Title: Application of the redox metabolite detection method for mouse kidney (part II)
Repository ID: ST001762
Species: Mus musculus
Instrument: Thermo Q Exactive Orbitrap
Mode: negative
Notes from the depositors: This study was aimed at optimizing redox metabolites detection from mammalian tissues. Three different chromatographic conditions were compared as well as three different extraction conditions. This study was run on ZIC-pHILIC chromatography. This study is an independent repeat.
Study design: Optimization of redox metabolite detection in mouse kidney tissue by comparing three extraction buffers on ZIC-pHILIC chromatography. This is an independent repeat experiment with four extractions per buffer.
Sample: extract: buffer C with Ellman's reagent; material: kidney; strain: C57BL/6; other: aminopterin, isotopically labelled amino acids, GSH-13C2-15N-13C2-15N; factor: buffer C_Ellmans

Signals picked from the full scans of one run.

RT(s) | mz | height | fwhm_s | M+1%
550 | 500.054 | 4.8e5 | 4 | -
550 | 250.026 | 4.6e5 | 6 | -
550 | 339.959 | 3.7e5 | 7 | -
550 | 230.067 | 3.5e5 | 4 | -
551 | 299.032 | 7.6e4 | 13 | -
551 | 255.233 | 9.1e5 | 9 | -
551 | 351.034 | 3.9e5 | 16 | -
551 | 227.201 | 3.2e5 | 4 | -
551 | 303.039 | 2.8e5 | 9 | -
551 | 389.004 | 2.6e5 | 3 | -
553 | 281.249 | 3.5e5 | 4 | -
553 | 521.033 | 3.1e5 | 7 | -
553 | 245.114 | 3.0e5 | 4 | -
554 | 573.031 | 7.3e4 | 16 | -
554 | 229.976 | 9.0e5 | 15 | -
554 | 369.057 | 4.8e5 | 25 | -
554 | 624.067 | 4.1e5 | 9 | -
554 | 665.112 | 2.5e5 | 4 | -
554 | 463.000 | 2.3e5 | 4 | -
556 | 124.012 | 9.5e5 | 9 | -
556 | 253.002 | 5.9e5 | 4 | -
556 | 333.068 | 5.2e5 | 38 | -
556 | 73.569 | 3.3e5 | 12 | -
556 | 227.202 | 2.9e5 | 4 | -
556 | 501.047 | 2.8e5 | 4 | -
556 | 311.169 | 2.3e5 | 4 | -
556 | 391.033 | 1.9e5 | 12 | -
556 | 396.999 | 1.9e5 | 11 | -
556 | 273.000 | 1.8e5 | 4 | -
556 | 437.020 | 1.8e5 | 6 | -
556 | 299.100 | 1.7e5 | 3 | -
557 | 151.040 | 3.4e5 | 120 | -
557 | 72.993 | 3.1e5 | 6 | -
557 | 265.020 | 2.9e5 | 13 | -
557 | 324.018 | 1.8e5 | 4 | -
557 | 550.069 | 1.7e5 | 4 | -
557 | 275.125 | 1.6e5 | 14 | -
557 | 343.077 | 1.3e5 | 4 | -
559 | 375.038 | 9.2e5 | 18 | 22
559 | 393.048 | 3.9e5 | 15 | -
559 | 386.066 | 2.9e5 | 21 | 39
559 | 840.144 | 2.6e5 | 7 | -
559 | 665.070 | 1.6e5 | 4 | -
559 | 558.066 | 1.5e5 | 9 | 11
559 | 458.081 | 1.3e5 | 4 | -
559 | 549.058 | 1.2e5 | 4 | -
559 | 242.080 | 1.1e5 | 3 | -
560 | 161.046 | 5.5e5 | 12 | -
560 | 379.069 | 5.0e5 | 12 | -
560 | 124.013 | 4.5e5 | 6 | -
560 | 175.087 | 3.9e5 | 9 | -
560 | 164.000 | 3.0e5 | 9 | -
560 | 167.044 | 2.3e5 | 10 | -
560 | 684.087 | 1.8e5 | 8 | -
560 | 237.124 | 1.7e5 | 4 | -
560 | 309.019 | 1.3e5 | 4 | -
560 | 116.983 | 1.2e5 | 10 | -
560 | 460.079 | 1.1e5 | 4 | -
560 | 305.135 | 1.1e5 | 9 | -
560 | 408.014 | 1.1e5 | 4 | -
560 | 418.001 | 1.1e5 | 4 | -
560 | 370.059 | 1.0e5 | 4 | -
560 | 393.013 | 9.8e4 | 20 | -
562 | 339.057 | 3.2e5 | 18 | -
562 | 273.000 | 1.6e5 | 4 | -
562 | 143.071 | 1.4e5 | 24 | -
562 | 108.013 | 1.3e5 | 6 | -
562 | 297.047 | 1.2e5 | 13 | -
562 | 262.153 | 1.1e5 | 4 | -
562 | 279.233 | 9.9e4 | 4 | -
562 | 286.978 | 9.3e4 | 7 | -
562 | 261.073 | 8.8e4 | 9 | -
562 | 392.052 | 8.7e4 | 13 | -
562 | 389.004 | 8.7e4 | 3 | -
562 | 239.059 | 8.5e4 | 4 | -
563 | 335.065 | 9.3e5 | 12 | 12
563 | 682.132 | 4.0e5 | 16 | -
563 | 188.056 | 3.3e5 | 9 | -
563 | 340.127 | 2.3e5 | 8 | -
563 | 378.073 | 2.0e5 | 9 | -
563 | 235.170 | 1.9e5 | 3 | -
563 | 170.010 | 1.7e5 | 7 | -
563 | 345.058 | 1.1e5 | 4 | -
563 | 469.018 | 9.5e4 | 7 | -
563 | 238.021 | 8.1e4 | 7 | -
563 | 86.000 | 7.2e4 | 7 | -
564 | 371.083 | 8.5e5 | 14 | 16
564 | 84.009 | 6.4e5 | 26 | -
564 | 251.052 | 5.0e5 | 19 | 19
564 | 96.977 | 3.0e5 | 72 | -
564 | 337.997 | 3.0e5 | 15 | -
564 | 88.004 | 2.6e5 | 181 | -
564 | 349.042 | 2.6e5 | 27 | -
564 | 113.036 | 1.8e5 | 12 | -
564 | 340.561 | 1.7e5 | 12 | 34
564 | 535.027 | 1.6e5 | 13 | 44
564 | 337.078 | 1.3e5 | 12 | -
564 | 130.015 | 1.2e5 | 25 | -
564 | 325.998 | 1.1e5 | 12 | -
564 | 224.083 | 1.1e5 | 11 | -
